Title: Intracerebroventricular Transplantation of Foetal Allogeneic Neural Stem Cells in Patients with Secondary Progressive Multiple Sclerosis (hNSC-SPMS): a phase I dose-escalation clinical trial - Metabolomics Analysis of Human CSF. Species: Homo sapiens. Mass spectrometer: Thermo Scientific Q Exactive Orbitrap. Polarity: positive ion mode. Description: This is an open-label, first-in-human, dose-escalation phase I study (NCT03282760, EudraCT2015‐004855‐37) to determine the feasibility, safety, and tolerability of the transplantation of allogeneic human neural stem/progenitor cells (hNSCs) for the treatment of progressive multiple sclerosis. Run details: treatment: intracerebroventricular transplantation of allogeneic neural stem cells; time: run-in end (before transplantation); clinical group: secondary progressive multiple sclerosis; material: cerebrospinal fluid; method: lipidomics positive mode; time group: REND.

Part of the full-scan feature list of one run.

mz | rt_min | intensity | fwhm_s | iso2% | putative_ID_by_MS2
489.145 | 1.55 | 3.8e5 | 7 | - |
243.071 | 1.55 | 3.7e5 | 5 | - |
545.120 | 1.55 | 3.7e5 | 5 | 44 |
489.106 | 1.55 | 3.5e5 | 6 | - |
303.055 | 1.55 | 3.1e5 | 10 | - |
357.300 | 1.55 | 3.1e5 | 13 | - |
297.082 | 1.57 | 1.1e8 | 7 | 14 |
223.063 | 1.57 | 9.6e7 | 7 | 10 |
299.061 | 1.57 | 4.8e7 | 8 | - |
281.051 | 1.57 | 2.7e7 | 7 | - |
341.108 | 1.57 | 2.2e7 | 10 | 13 |
209.102 | 1.57 | 2.0e7 | 7 | 6 |
225.043 | 1.57 | 1.8e7 | 8 | 10 |
224.062 | 1.57 | 1.2e7 | 7 | 7 |
322.077 | 1.57 | 1.1e7 | 8 | - |
300.061 | 1.57 | 9.3e6 | 8 | - |
149.045 | 1.57 | 8.7e6 | 7 | 8 |
283.121 | 1.57 | 8.4e6 | 10 | - |
167.055 | 1.57 | 7.7e6 | 7 | 7 |
301.058 | 1.57 | 6.5e6 | 8 | - |
227.022 | 1.57 | 6.3e6 | 8 | - |
191.092 | 1.57 | 6.0e6 | 7 | 8 |
211.081 | 1.57 | 5.7e6 | 8 | 7 |
190.071 | 1.57 | 5.6e6 | 7 | 8 |
248.059 | 1.57 | 5.0e6 | 8 | 11 |
282.049 | 1.57 | 4.8e6 | 7 | 11 |
251.149 | 1.57 | 3.9e6 | 8 | 6 |
283.047 | 1.57 | 3.8e6 | 7 | 5 |
250.038 | 1.57 | 3.4e6 | 7 | - |
229.001 | 1.57 | 3.2e6 | 7 | - |
207.031 | 1.57 | 3.2e6 | 7 | 11 |
151.024 | 1.57 | 3.1e6 | 8 | 9 |
285.100 | 1.57 | 3.1e6 | 10 | - |
264.090 | 1.57 | 2.9e6 | 8 | 12 |
283.030 | 1.57 | 2.6e6 | 8 | - |
226.042 | 1.57 | 2.6e6 | 8 | 8 |
169.035 | 1.57 | 2.6e6 | 8 | 8 |
192.050 | 1.57 | 2.2e6 | 8 | 8 |
323.077 | 1.57 | 2.2e6 | 7 | - |
338.109 | 1.57 | 2.0e6 | 8 | 12 |
287.079 | 1.57 | 2.0e6 | 10 | - |
252.017 | 1.57 | 1.9e6 | 7 | - |
210.102 | 1.57 | 1.7e6 | 8 | - |
269.069 | 1.57 | 1.5e6 | 8 | - |
267.090 | 1.57 | 1.5e6 | 10 | - |
324.074 | 1.57 | 1.3e6 | 8 | - |
193.071 | 1.57 | 1.2e6 | 8 | 6 |
289.059 | 1.57 | 1.1e6 | 8 | - |
357.139 | 1.57 | 1.0e6 | 8 | 18 |
359.119 | 1.57 | 9.8e5 | 10 | 15 |
150.044 | 1.57 | 8.8e5 | 6 | - |
227.112 | 1.57 | 8.8e5 | 7 | - |
168.055 | 1.57 | 8.5e5 | 8 | - |
285.117 | 1.57 | 8.5e5 | 10 | - |
271.048 | 1.57 | 8.1e5 | 8 | - |
302.057 | 1.57 | 7.8e5 | 8 | - |
228.021 | 1.57 | 7.6e5 | 8 | - |
249.057 | 1.57 | 6.8e5 | 7 | - |
266.069 | 1.57 | 6.3e5 | 8 | - |
174.040 | 1.57 | 6.1e5 | 7 | - |
285.009 | 1.57 | 6.1e5 | 8 | - |
213.061 | 1.57 | 5.8e5 | 8 | - |
179.877 | 1.57 | 5.7e5 | 7 | - |
268.978 | 1.57 | 5.7e5 | 8 | - |
343.089 | 1.57 | 5.4e5 | 8 | - |
373.080 | 1.57 | 5.1e5 | 12 | - |
212.081 | 1.57 | 5.0e5 | 10 | - |
229.019 | 1.57 | 5.0e5 | 8 | - |
284.029 | 1.57 | 4.9e5 | 7 | - |
267.034 | 1.57 | 4.7e5 | 7 | - |
171.014 | 1.57 | 4.2e5 | 8 | - |
230.000 | 1.57 | 4.0e5 | 8 | - |
286.099 | 1.57 | 3.9e5 | 10 | - |
265.089 | 1.57 | 3.9e5 | 8 | - |
252.035 | 1.57 | 3.5e5 | 6 | - |
230.981 | 1.57 | 3.2e5 | 7 | - |
152.024 | 1.57 | 3.1e5 | 8 | - |
287.097 | 1.57 | 3.0e5 | 10 | - |
288.078 | 1.57 | 3.0e5 | 8 | - |
389.111 | 1.59 | 4.4e7 | 8 | 18 |
406.138 | 1.59 | 2.2e6 | 7 | 14 |
253.128 | 1.59 | 1.0e6 | 13 | - |
284.121 | 1.59 | 1.0e6 | 10 | 6 |
192.091 | 1.59 | 6.1e5 | 6 | - |
393.104 | 1.59 | 4.7e5 | 7 | - |
471.102 | 1.59 | 3.4e5 | 7 | - |
252.148 | 1.59 | 3.2e5 | 6 | - |
153.003 | 1.59 | 2.9e5 | 8 | - |
359.028 | 1.61 | 6.4e5 | 11 | - |
433.138 | 1.61 | 6.2e5 | 7 | 16 |
341.017 | 1.61 | 3.2e5 | 10 | - |
408.117 | 1.63 | 1.6e6 | 7 | 20 |
403.127 | 1.63 | 1.3e6 | 4 | 15 |
355.284 | 1.63 | 1.3e6 | 15 | - |
391.090 | 1.63 | 1.2e6 | 7 | 17 |
237.079 | 1.63 | 1.0e6 | 6 | - |
420.153 | 1.63 | 5.4e5 | 7 | - |
395.276 | 1.63 | 4.6e5 | 9 | - |
425.109 | 1.63 | 4.4e5 | 5 | - |
558.134 | 1.73 | 1.1e6 | 5 | - |
630.172 | 1.73 | 5.1e5 | 5 | 41 |
671.199 | 1.73 | 3.8e5 | 6 | 37 |
654.330 | 1.79 | 2.0e6 | 5 | - |
637.304 | 1.79 | 1.5e6 | 5 | - |
353.266 | 1.79 | 9.9e5 | 5 | - |
695.357 | 1.79 | 7.3e5 | 4 | - |
313.273 | 1.79 | 6.3e5 | 6 | - |
413.275 | 1.79 | 2.9e5 | 5 | - |
317.089 | 1.81 | 5.3e5 | 5 | - |
331.283 | 1.81 | 3.7e5 | 5 | - |
521.117 | 1.81 | 3.0e5 | 11 | 29 |
371.101 | 1.83 | 2.5e8 | 10 | 18 |
554.175 | 1.83 | 1.8e8 | 5 | 35 |
537.149 | 1.83 | 4.0e7 | 5 | 30 |
519.138 | 1.83 | 1.6e7 | 5 | 30 |
595.201 | 1.83 | 1.3e7 | 6 | 31 |
559.131 | 1.83 | 1.2e7 | 5 | 30 |
315.092 | 1.83 | 4.0e6 | 5 | - |
575.104 | 1.83 | 3.2e6 | 6 | 41 |
582.206 | 1.83 | 3.1e6 | 6 | 35 |
375.093 | 1.83 | 2.7e6 | 9 | - |
503.107 | 1.83 | 1.9e6 | 5 | 28 |
568.191 | 1.83 | 8.2e5 | 5 | 42 |
266.998 | 1.83 | 7.6e5 | 13 | - |
316.092 | 1.83 | 7.2e5 | 5 | - |
341.053 | 1.83 | 4.6e5 | 10 | - |
581.114 | 1.83 | 4.1e5 | 4 | - |
618.100 | 1.85 | 1.2e6 | 5 | 28 |
405.106 | 1.85 | 3.2e5 | 7 | - |
191.092 | 1.89 | 5.9e6 | 7 | 6 |
241.074 | 1.89 | 3.9e6 | 11 | - |
207.032 | 1.89 | 2.9e6 | 11 | 13 |
264.090 | 1.89 | 2.5e6 | 12 | - |
168.055 | 1.89 | 7.8e5 | 7 | - |
271.048 | 1.89 | 7.6e5 | 10 | - |
150.044 | 1.89 | 6.3e5 | 7 | - |
249.057 | 1.89 | 5.4e5 | 7 | - |
192.091 | 1.89 | 5.0e5 | 7 | - |
266.069 | 1.89 | 4.4e5 | 12 | - |
267.034 | 1.89 | 4.3e5 | 11 | - |
243.071 | 1.89 | 4.2e5 | 11 | - |
242.073 | 1.89 | 3.8e5 | 11 | - |
174.040 | 1.89 | 3.7e5 | 7 | - |
265.089 | 1.89 | 3.6e5 | 13 | - |
463.130 | 1.91 | 1.1e8 | 10 | 25 | C23H22F3N2O3S+
297.082 | 1.91 | 1.0e8 | 7 | - |
223.063 | 1.91 | 8.9e7 | 11 | 10 |
445.120 | 1.91 | 7.7e7 | 7 | 24 |
299.061 | 1.91 | 4.1e7 | 7 | - |
281.051 | 1.91 | 2.4e7 | 7 | - |
298.082 | 1.91 | 2.1e7 | 7 | - |
341.108 | 1.91 | 2.0e7 | 9 | 14 |
485.112 | 1.91 | 1.8e7 | 10 | 23 |
209.102 | 1.91 | 1.6e7 | 9 | 6 |
225.043 | 1.91 | 1.5e7 | 11 | 9 |
299.079 | 1.91 | 1.4e7 | 7 | 5 |
224.063 | 1.91 | 1.2e7 | 11 | 6 |
429.088 | 1.91 | 9.7e6 | 10 | 21 |
283.121 | 1.91 | 7.9e6 | 13 | - |
322.077 | 1.91 | 7.8e6 | 7 | - |
300.061 | 1.91 | 7.6e6 | 7 | - |
149.045 | 1.91 | 6.5e6 | 7 | 7 |
167.055 | 1.91 | 6.4e6 | 7 | 7 |
301.058 | 1.91 | 5.1e6 | 7 | - |
227.022 | 1.91 | 4.6e6 | 11 | 9 |
248.059 | 1.91 | 4.3e6 | 10 | - |
190.071 | 1.91 | 4.0e6 | 7 | 8 |
282.050 | 1.91 | 3.8e6 | 7 | 10 |
211.081 | 1.91 | 3.7e6 | 7 | 7 |
251.149 | 1.91 | 3.6e6 | 9 | 6 |
501.086 | 1.91 | 3.4e6 | 9 | 33 |
283.047 | 1.91 | 3.1e6 | 7 | 6 |
508.188 | 1.91 | 2.8e6 | 7 | 25 |
521.183 | 1.91 | 2.5e6 | 7 | - |
467.124 | 1.91 | 2.5e6 | 9 | 7 |
229.001 | 1.91 | 2.4e6 | 11 | - |
250.038 | 1.91 | 2.2e6 | 11 | - |
226.042 | 1.91 | 2.2e6 | 7 | 7 |
283.030 | 1.91 | 2.1e6 | 7 | - |
151.024 | 1.91 | 2.0e6 | 7 | - |
338.109 | 1.91 | 1.8e6 | 9 | 13 |
169.035 | 1.91 | 1.7e6 | 7 | - |
449.114 | 1.91 | 1.6e6 | 6 | - |
323.077 | 1.91 | 1.5e6 | 7 | - |
210.102 | 1.91 | 1.4e6 | 9 | - |
287.079 | 1.91 | 1.4e6 | 13 | - |
192.050 | 1.91 | 1.3e6 | 7 | - |
269.069 | 1.91 | 1.2e6 | 12 | - |
267.090 | 1.91 | 1.2e6 | 11 | - |
357.140 | 1.91 | 1.2e6 | 9 | 12 |
252.017 | 1.91 | 1.1e6 | 10 | - |
193.071 | 1.91 | 1.1e6 | 7 | - |
324.074 | 1.91 | 1.0e6 | 7 | - |
359.119 | 1.91 | 9.7e5 | 9 | 14 |
462.146 | 1.91 | 9.2e5 | 9 | - |
289.059 | 1.91 | 8.7e5 | 12 | - |
302.057 | 1.91 | 7.2e5 | 9 | - |
253.128 | 1.91 | 7.0e5 | 9 | - |
227.113 | 1.91 | 6.9e5 | 9 | - |
228.021 | 1.91 | 6.5e5 | 11 | - |
285.009 | 1.91 | 5.5e5 | 11 | - |
179.878 | 1.91 | 5.3e5 | 7 | - |
208.031 | 1.91 | 4.2e5 | 10 | - |
343.089 | 1.91 | 3.9e5 | 11 | - |
212.081 | 1.91 | 3.7e5 | 7 | - |
284.029 | 1.91 | 3.5e5 | 9 | - |
250.055 | 1.91 | 3.2e5 | 11 | - |
286.100 | 1.91 | 3.2e5 | 9 | - |
494.172 | 1.93 | 6.5e6 | 5 | 26 |
477.146 | 1.93 | 2.3e6 | 5 | 28 |
237.079 | 1.93 | 1.4e6 | 10 | - |
540.123 | 1.93 | 6.6e5 | 7 | 39 |
704.189 | 1.95 | 4.6e5 | 6 | - |
745.218 | 1.95 | 3.2e5 | 5 | - |
480.157 | 1.97 | 4.2e7 | 10 | 24 |
505.177 | 1.97 | 6.4e6 | 6 | 28 |
415.036 | 1.97 | 3.1e6 | 6 | 26 |
523.185 | 1.97 | 1.1e6 | 10 | 26 |
359.028 | 1.97 | 1.1e6 | 6 | - |
431.068 | 1.97 | 1.0e6 | 7 | 22 |
507.095 | 1.97 | 1.0e6 | 6 | 31 |
484.151 | 1.97 | 9.9e5 | 9 | - |
489.145 | 1.97 | 8.9e5 | 11 | 21 |
447.099 | 1.97 | 8.0e5 | 5 | - |
486.145 | 1.97 | 6.8e5 | 6 | - |
545.120 | 1.97 | 6.6e5 | 9 | - |
433.138 | 1.97 | 6.0e5 | 6 | - |
432.086 | 1.97 | 5.6e5 | 11 | - |
547.224 | 1.97 | 5.4e5 | 5 | - |
341.017 | 1.97 | 4.8e5 | 11 | - |
475.094 | 1.97 | 4.1e5 | 7 | - |
546.121 | 1.97 | 3.9e5 | 6 | - |
391.090 | 1.97 | 3.4e5 | 6 | - |
487.166 | 1.97 | 3.2e5 | 5 | - |
401.075 | 1.97 | 3.0e5 | 7 | - |
326.965 | 1.97 | 2.9e5 | 9 | - |
403.127 | 1.99 | 1.4e6 | 6 | 17 |
420.153 | 1.99 | 3.6e5 | 6 | - |
449.079 | 1.99 | 3.4e5 | 11 | - |
425.109 | 1.99 | 3.4e5 | 7 | - |
690.140 | 2.01 | 1.3e6 | 5 | 45 |
589.327 | 2.01 | 3.1e5 | 7 | - |
628.194 | 2.06 | 1.3e8 | 5 | 44 |
669.220 | 2.06 | 1.5e7 | 5 | 41 |
633.149 | 2.06 | 5.5e6 | 5 | 40 |
611.167 | 2.06 | 5.0e6 | 5 | 38 |
593.157 | 2.06 | 3.3e6 | 5 | - |
649.123 | 2.06 | 1.9e6 | 5 | - |
656.225 | 2.06 | 1.4e6 | 5 | - |
642.208 | 2.06 | 4.3e5 | 6 | - |
558.135 | 2.08 | 1.5e6 | 6 | - |
695.357 | 2.12 | 5.1e5 | 6 | 42 |
654.331 | 2.14 | 2.1e6 | 6 | - |
637.304 | 2.14 | 1.6e6 | 5 | - |
615.142 | 2.14 | 5.1e5 | 9 | 32 |
371.101 | 2.16 | 2.8e8 | 7 | 18 |
554.175 | 2.16 | 2.2e8 | 7 | 35 |
537.149 | 2.16 | 5.0e7 | 7 | 30 |
355.069 | 2.16 | 4.2e7 | 9 | 17 |
519.138 | 2.16 | 2.3e7 | 6 | 28 |
595.202 | 2.16 | 1.4e7 | 10 | 34 |
559.131 | 2.16 | 1.3e7 | 10 | 31 |
568.191 | 2.16 | 8.0e6 | 6 | 32 |
415.127 | 2.16 | 6.2e6 | 13 | 18 |
315.093 | 2.16 | 4.9e6 | 7 | - |
575.104 | 2.16 | 3.4e6 | 9 | 33 |
375.093 | 2.16 | 2.9e6 | 7 | 4 |
582.206 | 2.16 | 2.6e6 | 12 | 32 |
316.092 | 2.16 | 9.9e5 | 6 | - |
149.023 | 2.16 | 7.8e5 | 15 | - |
147.066 | 2.16 | 7.3e5 | 9 | - |
317.089 | 2.16 | 6.5e5 | 7 | - |
268.978 | 2.16 | 5.7e5 | 6 | - |
341.052 | 2.16 | 5.2e5 | 6 | - |
149.044 | 2.16 | 4.9e5 | 10 | - |
359.062 | 2.16 | 4.5e5 | 9 | - |
125.100 | 2.16 | 3.4e5 | 9 | - |
503.107 | 2.18 | 2.5e6 | 7 | 29 |
313.273 | 2.18 | 6.2e5 | 10 | - |
581.114 | 2.18 | 3.9e5 | 10 | 35 |
331.283 | 2.18 | 3.1e5 | 6 | - |
371.303 | 2.18 | 2.9e5 | 6 | - |
632.171 | 2.20 | 2.0e6 | 4 | - |
523.097 | 2.20 | 1.2e6 | 11 | 34 |
618.101 | 2.20 | 1.1e6 | 5 | 26 |
353.266 | 2.20 | 1.1e6 | 7 | - |
635.127 | 2.20 | 9.5e5 | 7 | 41 |
583.154 | 2.20 | 4.5e5 | 6 | 43 |
597.135 | 2.20 | 3.1e5 | 5 | - |
702.212 | 2.24 | 2.4e7 | 5 | 48 |
743.239 | 2.24 | 5.3e6 | 4 | 49 |
707.167 | 2.24 | 1.0e6 | 4 | 37 |
667.176 | 2.24 | 4.1e5 | 5 | - |
723.142 | 2.24 | 3.2e5 | 4 | 55 |
494.172 | 2.28 | 7.8e6 | 5 | 24 |
477.146 | 2.28 | 3.4e6 | 5 | 23 |
338.341 | 2.28 | 2.0e6 | 7 | - |
237.079 | 2.28 | 1.8e6 | 6 | - |
540.124 | 2.28 | 1.1e6 | 9 | 32 |
499.128 | 2.28 | 7.3e5 | 5 | 21 |
449.115 | 2.28 | 5.6e5 | 10 | - |
505.086 | 2.28 | 4.4e5 | 17 | - |
238.078 | 2.28 | 3.4e5 | 5 | - |
535.199 | 2.28 | 3.2e5 | 6 | - |
485.112 | 2.32 | 6.3e6 | 6 | 25 |
507.095 | 2.32 | 1.1e6 | 6 | 26 |
463.130 | 2.34 | 3.7e7 | 6 | 24 |
480.157 | 2.34 | 3.6e7 | 6 | 25 |
505.177 | 2.34 | 9.6e6 | 6 | 24 |
429.088 | 2.34 | 7.3e6 | 10 | 20 |
415.036 | 2.34 | 3.4e6 | 7 | 21 |
690.139 | 2.34 | 2.3e6 | 10 | 43 |
523.188 | 2.34 | 1.9e6 | 6 | 25 |
359.028 | 2.34 | 1.1e6 | 9 | 16 |
489.146 | 2.34 | 1.1e6 | 10 | 22 |
547.224 | 2.34 | 1.0e6 | 7 | 22 |
501.086 | 2.34 | 1.0e6 | 6 | 30 |
447.099 | 2.34 | 8.3e5 | 9 | 24 |
484.151 | 2.34 | 8.1e5 | 6 | - |
467.124 | 2.34 | 7.6e5 | 6 | - |
486.146 | 2.34 | 7.1e5 | 7 | 18 |
433.138 | 2.34 | 6.8e5 | 7 | 19 |
545.120 | 2.34 | 6.7e5 | 7 | 39 |
475.094 | 2.34 | 6.5e5 | 7 | 21 |
341.017 | 2.34 | 6.0e5 | 10 | 18 |
487.167 | 2.34 | 4.9e5 | 7 | 19 |
391.090 | 2.34 | 4.5e5 | 6 | 14 |
401.075 | 2.34 | 3.7e5 | 7 | - |
326.965 | 2.34 | 3.7e5 | 7 | - |
605.178 | 2.34 | 3.6e5 | 7 | - |
561.098 | 2.34 | 3.5e5 | 5 | - |
642.209 | 2.36 | 2.3e6 | 7 | 32 |
628.194 | 2.38 | 1.6e8 | 7 | 44 |
669.220 | 2.38 | 1.7e7 | 7 | 39 |
633.149 | 2.38 | 6.9e6 | 6 | 37 |
611.168 | 2.38 | 6.5e6 | 7 | 37 |
593.157 | 2.38 | 4.3e6 | 7 | 41 |
649.123 | 2.38 | 1.5e6 | 7 | 49 |
656.225 | 2.38 | 1.2e6 | 9 | 41 |
577.125 | 2.38 | 5.6e5 | 6 | 41 |
391.108 | 2.38 | 4.4e5 | 12 | - |
655.131 | 2.38 | 3.0e5 | 6 | 28 |
776.231 | 2.40 | 1.8e6 | 5 | - |
818.257 | 2.40 | 6.1e5 | 5 | - |
284.294 | 2.43 | 6.7e5 | 12 | - |
568.191 | 2.49 | 1.5e7 | 6 | 33 |
609.218 | 2.49 | 1.8e6 | 6 | 35 |
614.143 | 2.49 | 1.3e6 | 8 | 37 |
573.147 | 2.49 | 4.3e5 | 6 | 30 |
551.165 | 2.49 | 3.9e5 | 6 | 28 |
579.105 | 2.51 | 3.2e5 | 10 | - |
391.284 | 2.53 | 8.9e6 | 9 | 4 |
630.173 | 2.53 | 7.8e6 | 5 | 41 |
413.266 | 2.53 | 1.9e6 | 11 | 4 |
149.023 | 2.53 | 1.8e6 | 9 | - |
635.129 | 2.53 | 1.4e6 | 5 | 39 |
595.136 | 2.53 | 1.3e6 | 8 | 37 |
279.159 | 2.53 | 1.2e6 | 10 | - |
523.097 | 2.53 | 1.0e6 | 6 | 30 |
191.070 | 2.53 | 8.5e5 | 9 | - | C11H11O3+
209.081 | 2.53 | 8.5e5 | 10 | - |
449.337 | 2.53 | 7.5e5 | 15 | - |
583.154 | 2.53 | 6.6e5 | 6 | 33 |
478.389 | 2.53 | 5.5e5 | 9 | - |
167.034 | 2.53 | 5.0e5 | 9 | - |
655.194 | 2.53 | 4.6e5 | 8 | 39 |
613.146 | 2.53 | 4.0e5 | 5 | - |
563.074 | 2.53 | 3.0e5 | 8 | 41 |
475.003 | 2.53 | 3.0e5 | 6 | 26 |
702.213 | 2.55 | 3.4e7 | 5 | 53 |
743.239 | 2.55 | 9.7e6 | 8 | 50 |
707.168 | 2.55 | 1.2e6 | 5 | 48 |
667.176 | 2.55 | 6.1e5 | 5 | 41 |
371.315 | 2.55 | 5.9e5 | 8 | - |
723.142 | 2.55 | 3.8e5 | 6 | 55 |
730.244 | 2.55 | 3.5e5 | 8 | 50 |
685.186 | 2.55 | 3.2e5 | 6 | 56 |
690.139 | 2.57 | 1.3e6 | 6 | 49 |
642.210 | 2.66 | 3.0e6 | 6 | 41 |
338.342 | 2.66 | 2.7e6 | 9 | 2 |
683.237 | 2.66 | 9.6e5 | 6 | 39 |
631.194 | 2.68 | 3.6e5 | 29 | 11 |
776.232 | 2.70 | 2.6e6 | 7 | 59 |
817.258 | 2.70 | 2.0e6 | 7 | 58 |
762.180 | 2.77 | 6.0e5 | 12 | 58 |
244.139 | 3.00 | 9.7e5 | 177 | 14 |
263.170 | 3.03 | 8.3e5 | 59 | - |
260.117 | 3.03 | 3.7e5 | 59 | - |
345.125 | 3.05 | 2.9e5 | 36 | - |
203.113 | 3.14 | 1.4e6 | 47 | - |
200.060 | 3.14 | 6.4e5 | 55 | - |
663.454 | 3.18 | 3.7e5 | 8 | 9 |
721.507 | 3.18 | 3.0e5 | 7 | 12 |
219.091 | 3.29 | 4.5e5 | 50 | - |
202.093 | 3.31 | 3.3e5 | 55 | - |
399.178 | 3.63 | 3.5e5 | 99 | - |
256.263 | 3.66 | 1.1e6 | 90 | - | C16H34NO+
284.295 | 3.66 | 7.3e5 | 90 | - |
377.215 | 3.96 | 4.9e5 | 87 | - |
376.212 | 4.29 | 2.0e6 | 87 | - | Bisphenol A (2,3-dihydroxypropyl) glycidyl ether, C21H26O5 [M+NH4]+
